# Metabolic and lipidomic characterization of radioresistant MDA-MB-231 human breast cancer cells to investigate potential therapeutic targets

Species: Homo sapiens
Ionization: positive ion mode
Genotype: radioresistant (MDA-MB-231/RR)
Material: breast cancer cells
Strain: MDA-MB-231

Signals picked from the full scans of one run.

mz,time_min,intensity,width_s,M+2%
639.4,1.36,1.7e4,7,-
522.9,1.36,1.7e4,1,-
817.8,1.36,2.5e4,1,-
805.7,1.36,2.1e4,4,-
704.3,1.36,2.1e4,7,-
757.9,1.36,2.1e4,3,-
766.4,1.36,2.0e4,4,-
1044.8,1.36,2.0e4,5,-
1168.1,1.36,1.9e4,6,-
630.3,1.36,1.8e4,1,-
485.0,1.36,1.8e4,5,-
633.1,1.36,1.7e4,2,-
610.0,1.36,3.3e4,5,-
593.8,1.36,3.0e4,12,-
626.7,1.36,2.9e4,7,-
684.0,1.36,2.1e4,12,-
707.4,1.36,1.7e4,5,-
790.0,1.36,2.6e4,6,-
805.5,1.36,2.4e4,3,-
643.3,1.36,2.3e4,3,-
924.6,1.36,1.7e4,1,-
733.5,1.37,2.7e4,7,-
734.7,1.37,2.6e4,7,-
579.7,1.37,2.3e4,2,-
1032.7,1.37,2.2e4,2,-
704.7,1.37,2.1e4,2,-
587.0,1.37,1.8e4,2,-
609.6,1.37,3.2e4,12,-
772.6,1.37,3.2e4,1,-
1035.4,1.37,2.9e4,7,-
1070.7,1.37,2.2e4,4,-
1169.4,1.37,2.2e4,1,-
806.2,1.37,1.7e4,3,-
537.2,1.37,1.7e4,4,-
798.8,1.37,2.9e4,9,-
817.5,1.37,2.8e4,4,-
759.6,1.37,2.6e4,5,-
790.6,1.37,2.5e4,5,-
597.0,1.37,1.9e4,6,-
831.0,1.37,1.9e4,3,-
844.5,1.37,1.8e4,1,-
742.3,1.37,1.8e4,4,-
920.8,1.37,1.8e4,3,-
985.4,1.37,3.1e4,1,-
1008.9,1.37,3.0e4,3,-
631.1,1.37,2.3e4,2,-
522.6,1.37,1.8e4,3,-
720.2,1.38,2.9e4,2,-
824.9,1.38,2.4e4,4,-
826.3,1.38,2.0e4,2,-
1060.1,1.38,1.7e4,1,-
776.5,1.38,1.7e4,3,-
564.8,1.38,1.7e4,5,-
813.3,1.38,1.6e4,1,-
815.1,1.38,3.1e4,7,-
816.6,1.38,2.6e4,3,-
607.0,1.38,2.6e4,10,-
688.1,1.38,2.6e4,5,-
796.4,1.38,2.5e4,3,-
796.0,1.38,2.2e4,6,-
785.5,1.38,2.1e4,3,-
983.1,1.38,1.8e4,2,-
591.8,1.38,1.7e4,2,-
628.8,1.38,1.6e4,10,-
1009.6,1.38,3.3e4,5,-
805.2,1.38,2.7e4,8,-
807.8,1.38,2.3e4,1,-
799.4,1.38,2.1e4,1,-
783.5,1.38,2.0e4,7,-
631.0,1.38,2.0e4,6,-
816.8,1.38,2.8e4,4,-
833.8,1.38,2.5e4,3,-
615.1,1.38,2.5e4,5,-
576.3,1.38,2.4e4,4,-
1036.0,1.38,2.1e4,2,-
606.6,1.38,2.0e4,11,-
793.4,1.38,1.8e4,2,-
1044.3,1.38,1.7e4,2,-
828.7,1.38,1.7e4,4,-
750.3,1.38,1.7e4,13,-
598.2,1.38,1.6e4,1,-
762.6,1.38,3.3e4,6,-
578.8,1.38,3.2e4,3,-
597.6,1.38,2.1e4,1,-
508.7,1.38,2.0e4,6,-
838.5,1.38,1.9e4,1,-
837.4,1.38,1.8e4,4,-
600.7,1.38,1.8e4,5,-
816.2,1.39,2.7e4,9,-
783.7,1.39,2.6e4,3,-
607.1,1.39,2.4e4,4,-
808.7,1.39,2.3e4,8,-
623.9,1.39,2.1e4,3,-
724.3,1.39,2.1e4,1,-
1014.8,1.39,1.9e4,7,-
744.6,1.39,1.8e4,4,-
836.5,1.39,1.8e4,9,-
485.1,1.39,1.8e4,7,-
830.7,1.39,1.8e4,4,-
911.2,1.39,1.8e4,2,-
